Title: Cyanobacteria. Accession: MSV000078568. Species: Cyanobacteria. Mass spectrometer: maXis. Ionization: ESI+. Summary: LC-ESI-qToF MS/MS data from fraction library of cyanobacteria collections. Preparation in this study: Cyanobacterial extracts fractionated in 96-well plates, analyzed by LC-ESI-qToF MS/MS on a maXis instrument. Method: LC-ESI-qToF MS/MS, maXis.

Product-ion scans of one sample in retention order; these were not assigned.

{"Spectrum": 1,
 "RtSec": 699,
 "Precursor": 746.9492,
 "ms2": [[693.3523,61],[709.3802,999],[710.3848,348],[711.3793,154]]}

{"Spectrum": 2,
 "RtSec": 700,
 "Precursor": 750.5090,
 "ms2": [[693.3503,50],[709.3799,999],[710.3845,412],[711.3808,542],[712.3817,189],[713.3860,105]]}

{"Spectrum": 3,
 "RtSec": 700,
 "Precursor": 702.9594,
 "ms2": [[158.9635,318],[226.9522,999],[289.0967,145],[345.1627,160],[362.9264,480],[401.9382,134],[430.9145,844],[498.9003,333],[566.8901,340],[634.8962,110],[698.9778,199],[699.4832,394],[700.4968,130],[701.4030,119]]}

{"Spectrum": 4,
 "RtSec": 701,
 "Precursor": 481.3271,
 "ms2": [[149.0226,271],[199.1720,260],[213.2439,244],[250.8100,340],[298.3112,308],[311.1990,239],[395.1319,260],[440.2808,297],[441.2966,999],[442.2965,382],[463.2506,287],[466.4256,234],[478.8027,282],[479.2707,223]]}

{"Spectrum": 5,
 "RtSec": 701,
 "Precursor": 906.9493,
 "ms2": [[226.9530,999],[227.9555,133],[265.9607,126],[362.9261,337],[430.9179,153],[494.5652,288],[495.5703,104],[566.8959,155],[634.8745,337],[702.8626,183],[770.8462,164],[838.8303,111],[903.5673,237],[904.5664,185]]}

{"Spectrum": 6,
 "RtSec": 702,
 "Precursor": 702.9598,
 "ms2": [[147.1152,242],[158.9623,695],[226.9509,999],[289.0987,166],[294.9451,307],[345.1613,412],[362.9252,437],[430.9140,792],[431.9173,128],[469.9180,152],[566.8857,341],[698.9875,142],[699.4819,276],[701.3906,215]]}

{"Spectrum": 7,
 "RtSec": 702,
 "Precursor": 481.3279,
 "ms2": [[133.0779,142],[144.0768,186],[254.2884,142],[256.2629,198],[257.3057,170],[296.9992,173],[315.1005,227],[331.1754,154],[364.1870,157],[441.2974,999],[442.3093,306],[443.3086,148],[479.2442,211],[479.3486,170]]}

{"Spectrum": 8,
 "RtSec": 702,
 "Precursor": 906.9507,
 "ms2": [[226.9516,999],[227.9510,67],[362.9268,176],[430.9125,140],[494.5681,77],[498.8986,63],[566.8788,81],[634.8788,208],[702.8592,133],[751.0362,60],[770.8477,110],[838.8351,100],[903.5738,128],[904.5642,125]]}

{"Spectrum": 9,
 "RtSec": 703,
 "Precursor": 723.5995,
 "ms2": [[184.8922,440],[199.0875,504],[226.9468,999],[251.0556,511],[311.2584,376],[312.2598,384],[318.9947,536],[456.8647,376],[486.8962,464],[496.2888,432],[627.5021,400],[685.4296,735],[686.4368,504],[719.8113,528]]}

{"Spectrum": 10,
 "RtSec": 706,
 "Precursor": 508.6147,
 "ms2": [[159.1842,226],[166.0201,252],[256.2630,999],[257.2666,317],[282.3184,230],[284.2957,647],[371.1538,321],[438.2389,261],[441.2952,490],[442.3027,313],[466.5002,265],[497.5141,256],[506.5329,317],[506.5523,369]]}

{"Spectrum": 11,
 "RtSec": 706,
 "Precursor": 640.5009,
 "ms2": [[108.0841,795],[122.0944,999],[136.1162,636],[184.0948,545],[226.9514,567],[226.9790,579],[242.9306,545],[261.1352,545],[284.2744,806],[310.3077,534],[492.8025,545],[569.3167,613],[574.5071,591],[637.3055,545]]}

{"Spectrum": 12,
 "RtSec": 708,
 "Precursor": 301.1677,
 "ms2": [[184.8897,505],[232.9884,447],[253.2585,447],[258.2774,447],[258.8854,435],[284.1708,435],[299.1470,447],[299.2145,999],[301.1674,693]]}

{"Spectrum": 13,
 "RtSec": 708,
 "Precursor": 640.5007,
 "ms2": [[135.0076,381],[136.1094,587],[265.9579,534],[303.1461,443],[330.2604,427],[362.9251,488],[430.9235,427],[445.9655,381],[553.3049,465],[569.3062,999],[570.3218,465],[637.3467,419],[638.3517,534],[638.3892,397]]}

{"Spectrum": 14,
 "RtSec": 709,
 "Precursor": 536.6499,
 "ms2": [[184.0706,300],[226.9497,777],[265.9636,688],[270.3114,455],[284.2971,999],[289.1639,305],[453.7793,311],[469.2905,277],[494.5246,377],[507.8432,344],[508.5491,644],[520.5911,311],[533.5317,355],[534.5637,600]]}

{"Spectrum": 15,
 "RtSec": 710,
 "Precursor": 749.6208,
 "ms2": [[495.2931,86],[709.3820,999],[710.3859,457],[711.3824,440],[712.3831,179]]}

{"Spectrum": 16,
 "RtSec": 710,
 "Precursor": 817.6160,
 "ms2": [[226.9525,79],[495.2923,114],[496.3037,114],[749.5166,999],[750.5195,527],[751.5277,174],[752.5245,40],[753.5252,45],[815.5170,312],[816.0464,42]]}

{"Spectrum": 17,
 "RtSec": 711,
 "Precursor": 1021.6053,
 "ms2": [[158.9675,126],[226.9515,176],[430.9116,126],[495.2928,225],[496.2987,108],[508.5475,120],[535.2757,141],[749.5158,999],[750.5221,487],[751.5200,107],[772.5029,162],[840.4955,95],[975.4583,139],[1016.7413,95]]}

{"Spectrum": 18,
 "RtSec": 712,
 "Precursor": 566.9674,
 "ms2": [[97.1006,193],[158.9655,572],[226.9520,962],[294.9384,266],[311.2564,999],[362.9286,740],[430.9136,460],[520.5883,186],[529.3087,197],[547.4750,255],[548.4768,343],[563.3231,186],[564.6166,266],[565.3762,467]]}

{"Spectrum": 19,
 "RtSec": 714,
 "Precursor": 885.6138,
 "ms2": [[174.1085,105],[270.9787,140],[362.9239,158],[430.9174,106],[473.3134,90],[494.5614,223],[495.2937,86],[496.2931,128],[709.3795,91],[749.5140,999],[750.5220,256],[751.5348,135],[752.5202,86],[882.8199,116]]}

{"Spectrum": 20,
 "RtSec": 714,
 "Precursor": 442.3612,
 "ms2": [[139.0759,882],[218.9212,447],[247.0324,436],[275.1125,457],[315.1108,872],[316.1714,457],[329.1538,521],[373.1966,999],[378.0021,500],[396.3775,447],[439.1990,532],[439.2308,574],[439.2657,510],[440.2904,447]]}

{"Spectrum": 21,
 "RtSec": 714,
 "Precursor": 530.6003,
 "ms2": [[158.9627,304],[215.0899,122],[226.9519,999],[227.9538,179],[265.9608,185],[319.1438,171],[325.0653,133],[329.1576,133],[342.3203,122],[451.7871,138],[455.3072,141],[466.2185,152],[488.8607,149],[528.5481,212]]}

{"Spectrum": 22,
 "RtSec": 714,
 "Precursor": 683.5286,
 "ms2": [[150.1468,577],[158.9634,810],[226.9574,899],[271.1493,544],[283.1781,744],[304.9880,566],[359.0221,999],[362.9245,544],[429.0784,677],[533.3585,544],[613.3336,877],[615.3263,633],[624.8506,555],[681.4130,710]]}

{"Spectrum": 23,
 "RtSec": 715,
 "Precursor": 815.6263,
 "ms2": [[135.0039,209],[139.9480,264],[226.9523,999],[227.9579,217],[252.8905,184],[270.9795,173],[294.9422,272],[430.9250,338],[496.2955,180],[748.5818,294],[749.5169,896],[750.5208,599],[751.5240,224],[813.5082,242]]}

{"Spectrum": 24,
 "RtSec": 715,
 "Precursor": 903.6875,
 "ms2": [[158.9629,178],[167.1424,102],[216.9296,152],[226.9513,999],[362.9276,210],[396.4166,227],[430.9173,250],[498.9000,160],[634.8716,143],[702.0745,102],[702.8652,348],[770.8445,192],[843.9131,111],[899.7325,112]]}

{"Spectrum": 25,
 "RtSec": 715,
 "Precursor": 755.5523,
 "ms2": [[226.9504,63],[695.3514,69],[696.3538,48],[710.3836,351],[711.3796,999],[712.3826,682],[713.3856,161],[714.3931,49]]}

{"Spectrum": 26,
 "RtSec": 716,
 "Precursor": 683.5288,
 "ms2": [[147.0803,402],[149.0441,368],[225.0479,430],[226.9532,694],[294.9481,416],[305.1755,340],[311.2860,340],[320.1575,354],[362.9266,999],[475.9579,347],[494.5645,402],[514.8440,458],[613.3432,868],[680.4002,416]]}

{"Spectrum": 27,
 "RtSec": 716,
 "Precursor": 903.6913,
 "ms2": [[158.9629,129],[206.7693,95],[226.9511,999],[265.9617,148],[311.2895,90],[362.9240,292],[396.4194,113],[430.9148,197],[498.8971,143],[566.8906,132],[634.8695,319],[702.8701,123],[770.8507,171],[900.8033,93]]}

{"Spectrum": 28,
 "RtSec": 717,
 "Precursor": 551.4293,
 "ms2": [[481.2599,94],[482.2703,48],[508.5440,999],[509.5470,303],[548.8539,48]]}

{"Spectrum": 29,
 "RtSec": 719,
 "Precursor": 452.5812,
 "ms2": [[110.1022,890],[319.0299,977],[329.1611,934],[366.1566,869],[382.9980,825],[386.3351,760],[408.1430,847],[419.2458,934],[449.2062,760],[449.2732,999],[449.3159,825],[450.2079,825],[450.2444,825],[450.3279,890]]}

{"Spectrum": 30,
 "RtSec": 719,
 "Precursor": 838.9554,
 "ms2": [[158.9642,428],[224.8855,87],[226.9514,999],[265.9638,101],[336.2281,84],[362.9237,175],[430.9124,362],[566.8862,618],[567.8895,130],[634.8803,140],[702.8636,183],[703.9037,101],[771.4833,113],[775.5233,85]]}
